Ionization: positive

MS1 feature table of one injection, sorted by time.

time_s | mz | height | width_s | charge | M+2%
92 | 435.944 | 4.5e1 | 4 | - | -
93 | 333.998 | 1.6e2 | 8 | - | -
93 | 413.953 | 6.5e1 | 9 | - | -
94 | 810.947 | 4.8e1 | 5 | - | -
95 | 693.025 | 1.3e2 | 10 | 1 | -
95 | 663.068 | 1.1e2 | 12 | - | -
95 | 302.062 | 5.5e1 | 11 | - | -
95 | 646.985 | 4.1e1 | 3 | - | -
95 | 1055.061 | 3.9e1 | 4 | - | -
95 | 692.016 | 7.5e1 | 12 | - | -
95 | 720.058 | 4.5e1 | 4 | - | -
96 | 361.035 | 5.5e1 | 6 | - | -
96 | 1116.051 | 4.5e1 | 6 | - | -
96 | 1051.038 | 4.2e1 | 9 | - | -
96 | 736.088 | 4.2e1 | 4 | - | -
96 | 450.012 | 3.8e1 | 11 | - | -
96 | 397.987 | 1.3e2 | 11 | - | -
96 | 918.177 | 5.4e1 | 4 | - | -
96 | 145.047 | 5.0e1 | 11 | - | -
97 | 757.022 | 1.1e2 | 6 | 1 | -
97 | 1102.045 | 6.9e1 | 6 | - | -
97 | 889.001 | 5.2e1 | 8 | 1 | -
97 | 1036.094 | 4.8e1 | 6 | - | -
97 | 559.152 | 4.2e1 | 6 | - | -
97 | 656.137 | 3.7e1 | 5 | - | -
97 | 998.133 | 1.2e2 | 5 | 1 | -
97 | 120.026 | 1.1e2 | 8 | - | -
97 | 757.012 | 9.3e1 | 7 | 1 | 35
97 | 661.085 | 6.0e1 | 6 | 1 | -
97 | 695.024 | 6.0e1 | 11 | - | -
97 | 809.043 | 4.3e1 | 3 | - | -
97 | 1357.176 | 4.1e1 | 4 | - | -
98 | 287.962 | 1.4e2 | 11 | 1 | -
98 | 119.033 | 1.3e2 | 8 | - | -
98 | 679.068 | 8.1e1 | 6 | - | -
98 | 1022.100 | 6.7e1 | 6 | - | -
98 | 567.036 | 6.3e1 | 6 | 1 | -
98 | 1078.102 | 5.2e1 | 5 | - | -
98 | 576.002 | 1.1e2 | 12 | - | -
98 | 320.033 | 8.9e1 | 12 | - | -
98 | 661.093 | 5.9e1 | 5 | - | -
99 | 926.947 | 4.1e1 | 6 | 1 | -
101 | 413.950 | 6.7e1 | 8 | 1 | -
101 | 333.996 | 1.5e2 | 10 | - | -
101 | 304.037 | 8.3e1 | 20 | - | -
101 | 334.993 | 4.6e1 | 5 | - | -
101 | 335.991 | 3.7e1 | 6 | - | -
106 | 502.103 | 4.5e1 | 3 | - | -
107 | 130.964 | 5.1e1 | 9 | - | -
109 | 270.093 | 8.8e1 | 4 | - | -
109 | 124.035 | 5.6e1 | 4 | - | -
109 | 233.106 | 4.3e1 | 5 | - | -
110 | 173.138 | 7.2e1 | 4 | - | -
111 | 128.950 | 4.3e1 | 11 | - | -
111 | 322.103 | 5.6e1 | 5 | - | -
111 | 424.073 | 4.5e1 | 4 | - | -
112 | 349.080 | 5.9e1 | 5 | - | -
112 | 130.965 | 5.5e1 | 10 | - | -
112 | 147.038 | 3.9e1 | 5 | - | -
113 | 482.099 | 1.2e2 | 4 | - | -
113 | 312.120 | 1.0e2 | 4 | - | -
113 | 355.065 | 9.1e1 | 4 | 1 | -
113 | 972.176 | 4.8e1 | 5 | - | -
113 | 298.560 | 4.7e1 | 4 | - | -
114 | 136.072 | 1.1e2 | 5 | - | -
114 | 538.114 | 5.7e1 | 3 | 1 | -
114 | 484.104 | 1.6e2 | 5 | 1 | -
114 | 328.122 | 5.7e1 | 4 | - | -
114 | 147.042 | 4.5e1 | 4 | - | -
114 | 123.042 | 3.9e1 | 6 | - | -
115 | 247.124 | 4.2e1 | 6 | - | -
115 | 170.042 | 8.6e1 | 7 | - | -
115 | 128.947 | 5.1e1 | 4 | - | -
115 | 247.121 | 4.4e1 | 4 | - | -
116 | 141.956 | 1.2e2 | 57 | - | -
116 | 241.149 | 7.1e1 | 10 | - | -
117 | 414.154 | 4.7e1 | 4 | - | -
118 | 133.103 | 5.0e1 | 3 | - | -
119 | 265.080 | 6.5e1 | 5 | - | -
120 | 176.035 | 9.4e1 | 2 | - | -
120 | 412.147 | 6.5e1 | 4 | 1 | -
120 | 122.067 | 6.0e1 | 4 | - | -
121 | 138.088 | 1.0e2 | 6 | - | -
121 | 473.204 | 5.0e1 | 5 | - | -
122 | 148.050 | 5.6e1 | 3 | - | -
122 | 307.082 | 5.2e1 | 8 | - | -
122 | 164.071 | 8.5e1 | 4 | - | -
122 | 116.067 | 7.7e1 | 4 | - | -
123 | 152.054 | 6.9e1 | 4 | - | -
124 | 133.104 | 7.0e1 | 2 | - | -
125 | 392.103 | 5.3e1 | 5 | - | -
125 | 405.085 | 4.1e1 | 3 | - | -
126 | 241.152 | 5.2e1 | 4 | - | -
127 | 186.954 | 4.4e1 | 19 | - | -
130 | 342.134 | 1.3e2 | 4 | 1 | -
130 | 181.089 | 3.8e1 | 4 | - | -
131 | 124.037 | 1.2e2 | 3 | - | -
132 | 128.949 | 5.5e1 | 37 | - | -
132 | 203.076 | 4.1e1 | 5 | - | -
133 | 523.182 | 3.9e1 | 5 | - | -
133 | 361.134 | 4.4e1 | 2 | - | -
134 | 303.078 | 1.3e2 | 7 | - | -
134 | 319.039 | 1.3e2 | 5 | - | -
134 | 582.150 | 1.2e2 | 4 | 1 | -
134 | 318.037 | 8.4e1 | 5 | - | -
134 | 145.046 | 6.3e1 | 6 | - | -
134 | 287.102 | 6.0e1 | 6 | - | -
134 | 306.094 | 6.0e1 | 3 | - | -
134 | 127.036 | 4.8e1 | 6 | - | -
135 | 229.102 | 1.1e2 | 4 | - | -
135 | 692.087 | 7.6e1 | 4 | - | -
135 | 451.121 | 4.4e1 | 6 | - | -
135 | 308.086 | 3.7e1 | 7 | - | -
135 | 282.147 | 1.2e2 | 6 | - | -
135 | 233.979 | 6.3e1 | 4 | - | -
136 | 132.045 | 9.0e1 | 7 | - | -
136 | 254.157 | 5.2e1 | 4 | - | -
137 | 323.057 | 5.8e1 | 3 | 2 | -
139 | 286.134 | 7.7e1 | 6 | - | -
139 | 356.012 | 3.9e1 | 3 | - | -
139 | 534.130 | 6.6e1 | 4 | - | -
142 | 146.056 | 1.3e2 | 4 | - | -
142 | 403.102 | 6.0e1 | 4 | - | -
143 | 130.006 | 3.7e1 | 11 | - | -
144 | 568.159 | 1.4e2 | 4 | - | -
144 | 208.056 | 6.4e1 | 3 | - | -
144 | 163.038 | 4.5e1 | 4 | - | -
145 | 508.139 | 8.7e1 | 4 | - | -
145 | 211.077 | 1.6e2 | 2 | - | -
145 | 552.162 | 1.2e2 | 2 | - | -
145 | 530.141 | 8.0e1 | 2 | - | -
146 | 343.038 | 4.7e1 | 4 | - | -
147 | 329.052 | 8.6e1 | 4 | - | -
147 | 125.020 | 5.5e1 | 3 | - | -
147 | 158.958 | 1.3e2 | 46 | 1 | -
147 | 138.053 | 7.9e1 | 5 | - | -
151 | 311.069 | 9.4e1 | 4 | - | -
151 | 341.999 | 5.8e1 | 3 | - | -
151 | 127.036 | 1.4e2 | 4 | 1 | -
151 | 750.033 | 8.7e1 | 3 | - | -
151 | 327.039 | 7.6e1 | 5 | - | -
151 | 109.026 | 4.8e1 | 4 | - | -
151 | 186.956 | 4.6e1 | 12 | - | -
152 | 461.951 | 1.2e2 | 6 | 1 | 53
152 | 328.080 | 1.6e2 | 5 | - | -
152 | 118.029 | 1.2e2 | 5 | - | -
152 | 166.032 | 1.1e2 | 4 | - | -
153 | 380.991 | 1.3e2 | 5 | 1 | -
153 | 148.023 | 8.1e1 | 5 | - | -
153 | 385.105 | 3.7e1 | 8 | - | -
154 | 120.348 | 5.8e1 | 2 | - | -
154 | 103.051 | 5.5e1 | 3 | - | -
154 | 178.045 | 5.3e1 | 4 | - | -
154 | 149.057 | 7.4e1 | 4 | - | -
155 | 394.190 | 6.1e1 | 3 | - | -
155 | 369.122 | 5.3e1 | 3 | - | -
155 | 320.125 | 5.2e1 | 7 | - | -
157 | 158.000 | 8.2e1 | 53 | - | -
157 | 112.073 | 6.1e1 | 6 | - | -
157 | 320.129 | 4.6e1 | 3 | - | -
158 | 358.082 | 1.3e2 | 6 | - | -
158 | 686.062 | 1.1e2 | 3 | - | -
158 | 657.104 | 7.2e1 | 3 | - | -
158 | 365.179 | 6.5e1 | 6 | - | -
158 | 973.182 | 3.9e1 | 3 | - | -
158 | 137.021 | 1.1e2 | 3 | - | -
158 | 1002.144 | 1.0e2 | 3 | - | -
158 | 341.036 | 8.1e1 | 4 | - | -
158 | 657.116 | 7.9e1 | 4 | - | -
158 | 532.042 | 3.8e1 | 3 | - | -
159 | 561.095 | 7.2e1 | 3 | - | -
159 | 412.019 | 5.4e1 | 5 | - | -
159 | 359.095 | 4.9e1 | 3 | - | -
159 | 372.003 | 4.7e1 | 3 | - | -
159 | 227.097 | 4.6e1 | 3 | - | -
160 | 162.051 | 3.8e1 | 4 | - | -
160 | 344.091 | 4.1e1 | 3 | - | -
162 | 279.094 | 5.4e1 | 4 | - | -
164 | 282.974 | 7.2e1 | 5 | - | -
164 | 371.164 | 4.2e1 | 4 | - | -
164 | 182.041 | 5.4e1 | 3 | - | -
165 | 415.106 | 5.0e1 | 3 | - | -
165 | 253.060 | 3.7e1 | 4 | - | -
165 | 206.040 | 8.4e1 | 2 | - | -
165 | 516.223 | 4.6e1 | 4 | - | -
166 | 158.000 | 8.0e1 | 14 | - | -
166 | 279.126 | 4.3e1 | 4 | - | -
167 | 341.125 | 5.3e1 | 3 | - | -
167 | 130.007 | 4.2e1 | 22 | - | -
168 | 724.216 | 5.9e1 | 2 | - | -
169 | 574.082 | 9.4e1 | 3 | 1 | -
169 | 534.015 | 8.6e1 | 3 | - | -
169 | 299.044 | 8.0e1 | 4 | - | -
169 | 174.966 | 6.2e1 | 3 | - | -
169 | 188.108 | 1.2e2 | 4 | - | -
169 | 225.070 | 5.9e1 | 3 | - | -
169 | 453.050 | 4.4e1 | 4 | - | -
169 | 454.051 | 4.3e1 | 3 | - | -
169 | 793.094 | 4.2e1 | 4 | - | -
170 | 238.087 | 1.5e2 | 4 | - | -
